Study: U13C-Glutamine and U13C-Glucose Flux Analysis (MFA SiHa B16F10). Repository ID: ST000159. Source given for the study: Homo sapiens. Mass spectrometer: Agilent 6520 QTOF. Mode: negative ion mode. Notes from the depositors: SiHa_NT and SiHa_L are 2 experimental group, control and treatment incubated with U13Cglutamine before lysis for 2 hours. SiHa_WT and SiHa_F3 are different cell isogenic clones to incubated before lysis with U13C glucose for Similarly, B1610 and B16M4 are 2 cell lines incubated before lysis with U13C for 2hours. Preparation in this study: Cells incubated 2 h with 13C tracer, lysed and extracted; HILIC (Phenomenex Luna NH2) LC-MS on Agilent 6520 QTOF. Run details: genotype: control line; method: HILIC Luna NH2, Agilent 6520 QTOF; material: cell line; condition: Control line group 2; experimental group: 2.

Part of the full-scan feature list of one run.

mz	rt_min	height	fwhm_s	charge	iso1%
438.172	9.97	8.9e3	5	1	29
400.054	9.97	6.7e3	22	-	-
256.077	9.97	5.4e3	21	-	-
88.041	9.97	3.9e3	20	-	-
218.103	10.00	2.8e5	21	1	10
322.077	10.00	1.6e4	23	1	20
445.199	10.02	4.6e3	15	1	36
437.212	10.03	2.0e4	15	-	-
146.082	10.05	1.4e4	21	1	8
1040.039	10.08	1.1e4	4	1	28
128.035	10.17	2.0e4	16	1	9
152.995	10.23	1.2e4	16	1	5
154.062	10.33	6.0e4	40	1	8
176.044	10.33	7.1e3	65	-	-
214.048	10.42	2.1e4	32	-	-
185.022	10.42	1.1e4	20	1	10
188.031	10.45	3.7e3	19	-	-
146.045	10.47	2.4e4	20	1	9
148.052	10.50	1.0e4	20	1	13
273.127	10.72	2.0e4	21	2	32
216.019	10.77	7.2e3	18	-	-
208.934	10.77	4.8e3	53	-	-
417.071	10.90	5.7e3	7	-	-
139.043	10.92	7.1e3	25	-	-
135.030	10.95	8.7e3	26	1	9
216.098	11.03	3.9e4	23	1	12
1040.041	11.32	1.2e4	4	1	22
966.002	11.32	6.9e3	4	-	-
59.015	11.88	2.6e4	83	-	-
387.025	11.92	5.9e3	43	1	16
245.043	11.93	5.4e3	25	1	10
254.960	11.95	4.9e3	144	-	-
345.015	11.98	7.7e3	53	-	-
141.017	12.00	1.1e5	74	-	-
151.026	12.00	6.0e3	27	1	13
305.022	12.03	8.6e3	52	-	-
263.011	12.03	3.9e3	66	-	-
223.020	12.05	6.9e3	58	-	-
410.986	12.05	6.9e3	49	1	13
276.942	12.12	3.7e3	110	-	-
328.984	12.15	9.8e3	61	-	-
286.973	12.15	5.6e3	77	1	10
368.976	12.15	4.4e3	55	-	-
352.944	12.17	3.6e3	75	-	-
246.981	12.18	1.3e4	79	-	-
1040.038	12.20	9.0e3	4	1	27
142.020	12.20	6.0e3	74	-	-
204.970	12.25	4.7e3	101	-	-
181.008	12.27	4.5e3	91	-	-
1040.040	12.30	9.4e3	4	1	29
1040.040	12.43	1.1e4	7	1	31
966.001	12.43	6.0e3	6	-	-
176.983	12.45	2.0e4	121	-	-
198.964	12.50	5.9e3	126	-	-
270.940	12.53	4.0e3	89	-	-
173.104	12.55	5.9e3	59	-	-
1040.038	12.70	1.1e4	7	1	27
294.903	12.72	6.6e3	81	-	-
334.895	12.88	4.0e3	71	-	-
228.931	13.02	5.9e3	80	-	-
1040.039	13.18	1.0e4	6	1	29
194.939	13.27	5.1e3	111	-	-
188.939	13.28	1.5e4	86	-	-
116.963	13.30	7.5e3	148	-	-
1040.039	13.45	1.5e4	4	1	26
966.000	13.45	8.6e3	4	-	-
122.968	13.48	7.0e3	108	-	-
805.985	13.63	2.0e4	5	-	-
1040.039	13.63	1.6e4	3	1	23
966.001	13.63	8.3e3	3	-	-
982.994	13.63	3.8e3	5	-	-
135.040	13.68	8.0e3	19	-	-
154.011	13.68	6.7e3	17	-	-
132.031	13.70	1.7e4	19	-	-
134.037	13.72	7.2e3	18	-	-
171.037	13.75	5.2e3	19	-	-
172.041	13.75	4.8e3	20	-	-
208.020	13.75	3.7e3	21	-	-
168.027	13.77	1.7e4	21	-	-
147.049	13.77	1.4e4	18	-	-
130.042	13.77	5.7e3	16	-	-
146.045	13.78	6.8e4	18	-	-
149.055	13.78	2.1e4	18	-	-
151.062	13.78	9.8e3	18	-	-
315.081	13.78	4.0e3	13	-	-
150.059	13.80	1.7e4	17	-	-
128.035	13.80	8.2e3	16	-	-
317.088	13.80	4.5e3	14	-	-
319.094	13.80	3.7e3	14	-	-
148.052	13.82	4.2e4	18	-	-
1040.042	13.82	1.2e4	4	-	-
170.034	13.82	1.1e4	20	-	-
169.031	13.82	4.7e3	19	-	-
1040.037	13.90	1.6e4	4	1	25
966.001	13.90	7.0e3	4	-	-
119.036	13.92	2.8e4	5	1	6
145.098	14.02	9.5e3	50	-	-
1040.040	14.08	1.4e4	4	1	28
965.998	14.08	6.9e3	4	-	-
667.117	14.08	4.7e3	21	1	32
540.053	14.12	3.8e3	22	1	29
1040.037	14.15	1.3e4	4	-	-
545.069	14.15	7.5e3	22	-	-
550.086	14.15	4.3e3	23	-	-
1040.035	14.25	1.7e4	4	-	-
965.996	14.25	8.2e3	4	-	-
980.018	14.33	1.8e5	7	1	21
119.036	14.33	3.7e4	7	1	8
805.986	14.33	2.7e4	7	1	17
1040.041	14.33	1.8e4	6	1	27
983.000	14.33	4.4e3	7	-	-
705.992	14.33	4.0e3	11	-	-
966.001	14.35	7.5e3	6	1	61
122.984	14.73	1.0e4	21	-	-
95.962	14.73	5.0e3	26	-	-
167.035	14.75	5.5e3	23	-	-
168.043	14.77	3.5e4	25	1	6
96.970	14.77	2.0e4	24	-	-
244.058	14.77	1.2e4	24	1	10
275.124	14.77	1.1e4	18	1	19
182.058	14.78	2.0e4	25	1	7
278.046	14.78	1.3e4	21	1	13
461.112	14.78	5.4e3	17	1	20
483.094	14.78	3.9e3	18	-	-
280.038	14.78	3.6e3	20	-	-
242.080	14.80	3.3e4	22	1	9
521.078	14.80	4.2e3	20	-	-
78.960	14.82	8.4e3	26	-	-
123.993	14.82	4.1e3	22	-	-
174.955	15.05	4.7e3	135	-	-
1040.038	15.13	8.2e3	5	1	23
232.924	15.20	1.6e4	63	-	-
310.088	15.33	3.4e4	22	-	-
328.058	15.33	1.5e4	25	1	25
306.076	15.35	1.9e5	22	1	24
309.086	15.35	4.4e4	23	-	-
272.088	15.35	8.2e3	23	-	-
263.005	15.37	5.3e3	43	1	17
274.094	15.37	4.4e3	21	-	-
143.046	15.37	4.1e3	22	-	-
308.082	15.38	9.3e4	22	-	-
311.092	15.38	1.8e4	23	1	20
330.064	15.38	7.7e3	23	-	-
1040.039	15.47	1.1e4	4	-	-
966.000	15.47	5.5e3	4	-	-
526.165	15.52	4.4e4	20	1	32
295.043	15.53	7.9e3	19	-	-
353.049	15.55	1.3e5	19	1	22
265.147	15.65	3.8e3	62	-	-
355.058	15.67	8.1e3	4	-	-
286.911	15.70	4.8e3	56	-	-
307.110	15.72	7.8e4	15	-	-
328.114	15.72	2.9e4	14	-	-
333.090	15.72	5.1e3	19	-	-
329.112	15.73	5.8e3	15	-	-
507.055	15.73	4.4e3	16	1	32
229.134	15.75	1.4e4	16	-	-
231.098	15.75	4.7e3	11	-	-
289.101	15.77	2.0e4	18	1	20
373.084	15.77	4.1e3	17	-	-
980.016	15.85	1.7e5	8	-	-
805.985	15.85	2.1e4	8	1	18
1040.038	15.85	1.1e4	7	1	28
188.056	15.85	8.5e3	15	-	-
190.062	15.85	4.7e3	17	-	-
965.999	15.87	5.6e3	7	-	-
176.047	15.92	4.6e4	16	-	-
177.050	15.92	2.9e4	16	-	-
178.054	15.92	1.7e4	16	-	-
174.040	15.93	7.1e4	16	-	-
130.051	15.93	1.3e4	15	-	-
179.057	15.95	1.2e4	17	-	-
132.057	15.95	6.8e3	17	-	-
133.059	15.95	4.0e3	11	-	-
180.060	15.97	4.7e3	15	1	10
161.045	16.00	4.7e3	15	-	-
163.052	16.00	3.9e3	16	-	-
210.028	16.02	5.0e3	18	-	-
119.035	16.03	3.1e4	12	-	-
1040.037	16.03	1.1e4	4	-	-
117.015	16.13	6.8e3	20	-	-
136.025	16.15	2.1e4	19	-	-
118.015	16.15	6.1e3	19	-	-
133.015	16.17	3.4e4	20	-	-
135.021	16.17	2.0e4	19	-	-
134.019	16.17	9.0e3	18	-	-
137.027	16.17	7.9e3	21	-	-
115.004	16.20	8.7e3	20	-	-
612.093	16.22	1.3e4	23	-	-
619.117	16.22	9.9e3	22	-	-
614.099	16.22	9.6e3	22	-	-
606.073	16.23	1.0e4	22	-	-
613.097	16.23	9.0e3	22	-	-
611.090	16.25	1.4e4	23	-	-
617.110	16.25	1.2e4	22	1	54
616.107	16.27	5.1e3	22	-	-
620.120	16.28	5.1e3	22	1	56
598.066	16.28	4.0e3	19	-	-
236.988	16.30	5.8e3	23	-	-
615.102	16.30	4.1e3	23	-	-
573.074	16.33	6.8e3	20	-	-
428.089	16.33	3.8e3	18	-	-
571.067	16.35	1.5e4	20	1	36
425.080	16.35	1.3e4	18	1	30
575.082	16.35	8.0e3	20	-	-
427.086	16.35	7.2e3	20	-	-
570.066	16.35	4.6e3	19	-	-
576.084	16.37	2.4e4	19	1	45
578.090	16.37	1.1e4	20	1	54
574.080	16.37	5.9e3	21	-	-
216.981	16.43	6.3e3	13	-	-
194.920	16.47	4.3e3	8	-	-
252.914	16.50	1.6e4	11	-	-
174.947	16.50	6.1e3	5	-	-
348.904	16.50	4.0e3	13	1	18
274.892	16.52	4.3e3	21	-	-
96.963	16.52	4.3e3	16	-	-
288.949	16.55	8.6e3	16	1	19
118.943	16.55	4.7e3	18	-	-
366.927	16.57	4.2e3	15	1	30
265.042	16.58	7.8e3	22	-	-
208.934	16.68	4.0e3	46	-	-
194.936	16.70	5.2e3	12	-	-
121.030	16.75	3.9e3	19	-	-
233.925	16.75	3.6e3	14	-	-
286.912	16.80	5.0e3	40	-	-
310.901	16.88	4.9e3	59	-	-
233.924	16.98	3.8e3	30	-	-
232.924	17.00	2.3e4	46	-	-
210.919	17.03	4.8e3	48	-	-
613.149	17.08	7.1e3	22	-	-
614.152	17.08	4.7e3	23	-	-
615.155	17.10	5.1e3	24	-	-
611.143	17.15	7.0e3	24	-	-
307.079	17.15	4.5e3	46	-	-
265.148	17.18	3.8e3	62	-	-
771.316	17.20	8.9e3	15	1	47
263.006	17.25	7.8e3	63	1	17
252.923	17.25	6.7e3	14	1	13
544.189	17.28	5.5e4	11	1	25
174.949	17.28	2.2e4	23	-	-
234.915	17.30	1.3e4	15	-	-
312.891	17.30	7.9e3	14	1	19
457.157	17.32	5.1e4	10	1	22
159.892	17.50	6.8e3	36	-	-
176.895	17.53	3.6e4	36	-	-
194.906	17.55	2.5e5	35	-	-
272.883	17.55	6.1e4	43	1	23
116.929	17.57	4.7e4	25	-	-
117.929	17.57	5.5e3	26	-	-
195.906	17.58	4.0e4	35	-	-
192.909	17.58	1.5e4	48	-	-
350.859	17.60	1.2e4	47	-	-
177.895	17.60	6.5e3	32	-	-
196.905	17.62	2.0e4	38	-	-
980.016	17.63	5.4e5	4	1	21
119.036	17.63	9.7e4	4	1	6
1040.038	17.63	9.4e4	4	1	24
805.984	17.63	8.6e4	4	1	15
966.000	17.63	5.8e4	4	1	40
955.971	17.63	2.9e4	4	1	20
982.997	17.63	1.8e4	4	-	-
999.921	17.63	1.1e4	4	1	18
705.991	17.63	1.1e4	4	-	-
996.012	17.63	6.4e3	6	1	30
691.973	17.63	6.1e3	4	-	-
303.083	17.63	4.8e3	24	1	30
880.024	17.63	4.6e3	4	-	-
114.928	17.63	3.9e3	185	-	-
274.882	17.72	8.9e3	54	-	-
270.883	17.73	6.6e3	381	-	-
116.960	17.97	6.5e3	152	-	-
297.001	18.23	4.1e3	22	-	-
196.036	18.25	2.4e4	22	-	-
114.019	18.25	5.2e3	19	-	-
115.022	18.25	4.2e3	21	-	-
980.016	18.27	3.8e5	4	1	22
193.026	18.27	5.9e4	22	-	-
119.036	18.27	5.7e4	4	1	7
805.985	18.27	4.9e4	4	1	14
1040.037	18.27	4.7e4	4	1	26
965.998	18.27	2.7e4	4	1	47
982.996	18.27	9.5e3	4	-	-
705.990	18.27	6.8e3	4	-	-
957.967	18.27	6.5e3	4	1	28
1001.917	18.27	6.3e3	4	1	21
999.921	18.27	5.8e3	4	-	-
194.030	18.28	3.5e4	21	-	-
195.033	18.28	2.9e4	22	-	-
197.039	18.28	7.9e3	20	1	8
113.016	18.28	5.1e3	22	-	-
111.009	18.28	5.0e3	22	-	-
191.020	18.30	7.1e4	21	1	22
294.993	18.30	4.3e3	21	-	-
112.012	18.30	3.7e3	19	-	-
132.936	18.83	6.6e3	273	-	-
440.132	18.85	2.6e4	23	1	25
1040.039	18.88	9.3e3	4	1	24
966.000	18.88	4.9e3	5	-	-
426.022	19.15	9.3e3	23	-	-
431.039	19.15	8.0e3	21	-	-
1040.038	19.43	1.2e4	4	1	21
965.999	19.43	6.0e3	4	-	-
322.068	19.50	1.7e4	21	-	-
240.051	19.52	1.3e4	20	-	-
323.072	19.52	9.4e3	21	-	-
305.061	19.52	6.0e3	22	-	-
326.082	19.52	5.9e3	21	-	-
302.052	19.53	4.8e4	22	1	17
325.079	19.53	8.3e3	22	-	-
342.043	19.53	4.0e3	19	1	20
320.062	19.55	8.3e4	21	1	17
324.075	19.55	1.1e4	21	-	-
358.017	19.55	5.2e3	21	1	25
307.071	19.57	5.8e3	28	-	-
327.085	19.58	3.7e3	22	-	-
216.051	19.60	3.8e3	22	1	25
176.900	19.85	5.9e3	6	-	-
210.915	19.93	9.1e3	321	-	-
1040.038	19.97	1.2e4	4	1	26
966.000	19.97	5.5e3	4	-	-
286.912	20.02	4.4e3	113	-	-
306.076	20.40	1.4e4	230	1	24
308.081	20.45	4.8e3	170	-	-
980.013	20.48	2.8e5	4	1	21
119.036	20.48	4.1e4	4	1	6
805.982	20.48	3.9e4	4	1	17
1040.033	20.48	3.8e4	4	1	26
965.995	20.48	1.8e4	4	1	47
982.992	20.48	7.1e3	4	1	18
999.916	20.48	5.3e3	4	-	-
1001.915	20.48	4.8e3	4	-	-
705.991	20.48	4.6e3	4	-	-
486.980	20.50	4.5e3	15	-	-
489.985	20.53	6.1e3	23	-	-
482.961	20.55	7.3e3	22	1	24
408.011	20.55	5.9e3	26	1	39
490.988	20.55	3.7e3	23	-	-
487.978	20.57	1.3e4	23	1	46
509.986	20.63	3.7e3	9	-	-
527.962	20.65	5.7e3	27	-	-
507.992	20.65	4.6e3	22	-	-
350.862	20.65	3.8e3	107	-	-
532.983	20.67	4.1e3	27	-	-
512.003	20.67	3.8e3	21	-	-
1040.037	20.68	1.7e4	6	1	22
966.000	20.68	6.5e3	6	-	-
543.943	20.68	6.4e3	27	-	-
548.958	20.68	5.7e3	26	-	-
431.038	20.70	7.2e3	27	-	-
509.996	20.70	4.6e3	17	-	-
505.988	20.72	2.8e4	25	1	18
511.004	20.72	2.3e4	24	-	-
426.021	20.73	8.6e3	27	1	19
1040.039	20.93	8.7e3	4	-	-
176.896	21.07	5.1e3	17	-	-
1040.037	21.13	9.2e3	4	-	-
176.896	21.43	5.0e3	20	-	-
1040.042	21.73	1.5e4	4	1	25
966.001	21.73	6.9e3	4	-	-
1040.038	21.88	1.4e4	4	1	24
176.896	21.97	4.7e3	88	-	-
980.017	21.98	2.8e5	4	1	21
119.036	21.98	3.6e4	4	1	7
805.984	21.98	3.4e4	4	1	17
1040.038	21.98	3.2e4	4	1	26
966.002	21.98	1.3e4	4	1	52
705.990	21.98	4.6e3	5	-	-
982.997	21.98	4.5e3	4	-	-
1040.038	22.22	1.2e4	4	1	28
966.000	22.22	5.1e3	4	-	-
413.862	22.30	4.0e3	40	-	-
579.816	22.97	6.8e3	323	-	-
1040.039	22.98	1.4e4	7	1	27
965.999	22.98	6.0e3	8	-	-
413.861	23.02	4.3e3	33	-	-
257.925	23.07	4.8e3	350	-	-
441.872	23.17	5.0e3	321	-	-
577.819	23.18	6.6e3	324	-	-
440.872	23.28	1.4e4	323	-	-
499.842	23.30	4.5e3	318	-	-
413.862	23.38	4.1e3	24	-	-
519.849	23.47	6.7e3	319	-	-
518.849	23.60	1.6e4	324	-	-
380.905	23.60	4.8e3	315	-	-
500.839	23.62	8.7e3	323	-	-
578.816	23.68	1.4e4	321	-	-
682.790	23.87	3.9e3	289	1	55
1040.038	23.88	1.3e4	4	1	23
656.792	23.92	5.5e3	319	-	-
194.936	23.98	7.5e3	18	-	-
1040.036	24.05	1.1e4	4	1	29
520.847	24.08	4.7e3	317	-	-
439.875	24.10	6.8e3	306	-	-
596.819	24.18	3.6e3	99	-	-
517.852	24.20	8.1e3	315	-	-
194.911	24.32	1.2e4	18	-	-
259.921	24.33	4.0e3	224	-	-
214.914	24.37	3.6e3	246	1	17
980.017	24.38	7.7e5	4	1	22
